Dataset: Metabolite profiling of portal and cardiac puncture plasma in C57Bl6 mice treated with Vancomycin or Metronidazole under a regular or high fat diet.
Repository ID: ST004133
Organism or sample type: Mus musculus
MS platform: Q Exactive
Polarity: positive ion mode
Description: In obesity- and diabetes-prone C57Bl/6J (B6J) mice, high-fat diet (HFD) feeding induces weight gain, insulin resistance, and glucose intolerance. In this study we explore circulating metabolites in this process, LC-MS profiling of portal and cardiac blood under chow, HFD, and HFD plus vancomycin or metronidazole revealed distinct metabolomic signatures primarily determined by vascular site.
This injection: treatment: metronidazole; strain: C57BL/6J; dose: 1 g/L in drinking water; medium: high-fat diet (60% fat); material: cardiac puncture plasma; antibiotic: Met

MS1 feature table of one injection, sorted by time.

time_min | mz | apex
8.99 | 606.365 | 4.5e5
8.99 | 173.077 | 4.2e5
9.00 | 245.074 | 3.4e5
9.00 | 139.097 | 1.7e5
9.03 | 650.390 | 1.4e6
9.03 | 102.127 | 2.7e6
9.04 | 650.892 | 8.7e5
9.06 | 119.093 | 4.6e5
9.08 | 156.041 | 1.5e6
9.08 | 273.119 | 8.4e5
9.08 | 374.223 | 2.6e5
9.08 | 491.302 | 2.1e5
9.09 | 119.083 | 2.4e6
9.09 | 202.037 | 2.2e5
9.09 | 294.211 | 5.8e5
9.09 | 258.142 | 2.9e5
9.13 | 276.201 | 2.2e6
9.14 | 628.879 | 3.2e5
9.14 | 100.111 | 1.8e5
9.15 | 118.082 | 5.6e5
9.15 | 100.075 | 2.1e5
9.15 | 672.905 | 6.8e5
9.16 | 159.123 | 1.4e6
9.16 | 141.113 | 3.1e5
9.16 | 84.959 | 8.5e5
9.17 | 672.403 | 1.0e6
9.17 | 161.139 | 2.4e6
9.17 | 278.217 | 3.8e5
9.18 | 673.405 | 3.6e5
9.18 | 102.127 | 2.7e6
9.19 | 157.169 | 2.7e6
9.19 | 243.181 | 2.7e5
9.21 | 229.117 | 3.3e5
9.23 | 245.074 | 3.5e5
9.24 | 174.134 | 5.1e5
9.26 | 241.029 | 1.1e6
9.26 | 650.390 | 4.2e5
9.27 | 140.606 | 9.8e5
9.27 | 694.415 | 7.4e5
9.27 | 279.202 | 6.9e5
9.27 | 110.581 | 2.3e5
9.28 | 140.603 | 1.9e5
9.28 | 95.060 | 2.7e5
9.29 | 694.917 | 5.1e5
9.29 | 259.069 | 1.9e5
9.29 | 371.210 | 4.5e5
9.29 | 158.091 | 3.1e5
9.29 | 349.228 | 2.7e6
9.29 | 197.100 | 1.4e6
9.30 | 176.115 | 1.3e6
9.30 | 468.956 | 2.8e5
9.30 | 130.097 | 5.1e5
9.32 | 287.140 | 8.0e5
9.32 | 469.291 | 2.1e5
9.33 | 189.133 | 4.5e5
9.34 | 75.099 | 4.8e5
9.35 | 111.055 | 1.8e5
9.35 | 322.152 | 2.7e5
9.36 | 240.027 | 1.7e5
9.37 | 178.058 | 1.2e6
9.37 | 110.071 | 6.8e5
9.37 | 133.096 | 2.8e5
9.37 | 157.073 | 2.1e5
9.39 | 167.012 | 2.6e6
9.39 | 148.042 | 1.8e6
9.39 | 119.117 | 1.2e6
9.39 | 716.930 | 3.8e5
9.40 | 116.070 | 1.1e6
9.41 | 75.099 | 4.3e5
9.41 | 716.428 | 4.7e5
9.42 | 116.070 | 2.0e6
9.42 | 483.631 | 3.7e5
9.42 | 115.086 | 5.9e5
9.42 | 122.546 | 1.7e5
9.42 | 212.102 | 2.8e5
9.44 | 483.966 | 2.8e5
9.44 | 89.107 | 1.5e6
9.46 | 72.080 | 1.2e6
9.46 | 84.959 | 3.7e5
9.47 | 102.127 | 2.5e6
9.47 | 89.107 | 1.9e6
9.47 | 72.080 | 1.3e6
9.48 | 84.080 | 2.0e5
9.49 | 118.085 | 1.7e6
9.50 | 155.078 | 2.0e5
9.50 | 116.070 | 1.9e6
9.50 | 178.058 | 8.8e5
9.50 | 72.080 | 7.1e5
9.50 | 221.148 | 3.1e5
9.51 | 134.100 | 2.5e5
9.51 | 128.070 | 1.9e5
9.52 | 231.064 | 5.1e5
9.52 | 738.441 | 3.5e5
9.53 | 131.089 | 2.4e6
9.53 | 185.068 | 3.9e5
9.53 | 129.101 | 2.2e6
9.53 | 148.109 | 1.3e6
9.53 | 498.307 | 4.7e5
9.53 | 293.216 | 2.3e5
9.53 | 101.107 | 1.8e5
9.54 | 84.080 | 2.5e6
9.54 | 391.281 | 2.6e5
9.54 | 191.076 | 7.5e5
9.54 | 170.091 | 6.7e5
9.56 | 204.133 | 7.5e5
9.56 | 132.076 | 6.3e5
9.56 | 248.111 | 2.4e5
9.56 | 498.641 | 3.9e5
9.57 | 226.115 | 3.9e5
9.57 | 694.917 | 2.4e5
9.58 | 125.986 | 1.8e6
9.58 | 133.096 | 1.1e6
9.59 | 109.075 | 1.6e5
9.60 | 246.154 | 3.5e5
9.60 | 203.138 | 1.9e5
9.64 | 75.100 | 4.3e5
9.65 | 109.075 | 1.2e6
9.65 | 127.099 | 3.2e5
9.65 | 127.105 | 2.0e6
9.65 | 130.085 | 6.5e5
9.65 | 716.428 | 2.2e5
9.66 | 191.138 | 2.3e5
9.67 | 144.101 | 9.1e5
9.67 | 760.454 | 1.7e5
9.68 | 188.127 | 1.2e6
9.68 | 144.101 | 1.1e6
9.68 | 118.086 | 6.8e5
9.68 | 512.982 | 5.0e5
9.69 | 102.127 | 2.5e6
9.69 | 483.631 | 2.0e5
9.69 | 125.985 | 1.7e6
9.70 | 122.071 | 1.3e6
9.70 | 144.047 | 2.8e5
9.70 | 240.179 | 2.3e5
9.72 | 126.054 | 2.1e5
9.73 | 84.959 | 3.1e5
9.75 | 102.127 | 2.4e6
9.75 | 75.099 | 5.0e5
9.79 | 527.992 | 3.2e5
9.79 | 128.070 | 1.7e5
9.79 | 174.159 | 2.6e5
9.80 | 527.658 | 3.9e5
9.80 | 498.641 | 1.7e5
9.82 | 130.086 | 3.8e5
9.82 | 413.128 | 2.2e5
9.83 | 148.042 | 6.7e5
9.87 | 100.075 | 2.1e5
9.90 | 542.333 | 3.3e5
9.90 | 128.070 | 1.6e5
9.91 | 542.668 | 2.5e5
9.93 | 227.112 | 1.2e6
9.95 | 241.153 | 7.7e5
9.95 | 373.216 | 1.9e5
9.99 | 102.127 | 2.2e6
9.99 | 75.099 | 4.3e5
9.99 | 124.086 | 1.8e5
10.01 | 128.070 | 1.7e5
10.03 | 527.658 | 2.4e5
10.03 | 192.073 | 2.1e5
10.04 | 124.086 | 1.9e5
10.06 | 167.012 | 1.2e6
10.06 | 102.127 | 2.2e6
10.06 | 75.099 | 4.9e5
10.07 | 557.007 | 1.8e5
10.08 | 102.127 | 2.3e6
10.08 | 75.099 | 4.4e5
10.11 | 125.985 | 1.1e6
10.12 | 161.128 | 3.1e5
10.14 | 75.099 | 4.6e5
10.15 | 102.127 | 2.3e6
10.15 | 167.012 | 1.2e6
10.18 | 357.210 | 3.4e5
10.19 | 102.127 | 2.2e6
10.20 | 167.012 | 1.1e6
10.22 | 75.099 | 4.0e5
10.22 | 355.152 | 1.9e5
10.25 | 128.070 | 1.7e5
10.27 | 177.122 | 1.8e5
10.28 | 102.127 | 2.2e6
10.36 | 113.107 | 3.1e5
10.37 | 176.146 | 2.7e5
10.38 | 175.143 | 2.8e6
10.39 | 102.127 | 2.4e6
10.39 | 113.107 | 4.3e5
10.40 | 128.070 | 1.7e5
10.42 | 75.099 | 4.5e5
10.44 | 128.070 | 1.7e5
10.45 | 84.959 | 2.1e5
10.49 | 75.099 | 4.1e5
10.51 | 173.077 | 3.8e5
10.60 | 104.106 | 3.1e5
10.60 | 125.985 | 9.9e5
10.61 | 75.099 | 4.4e5
10.61 | 280.090 | 2.6e6
10.61 | 242.131 | 4.1e5
10.63 | 121.068 | 6.3e5
10.68 | 260.195 | 1.9e5
10.69 | 102.127 | 2.3e6
10.69 | 118.085 | 2.6e5
10.72 | 114.091 | 1.6e5
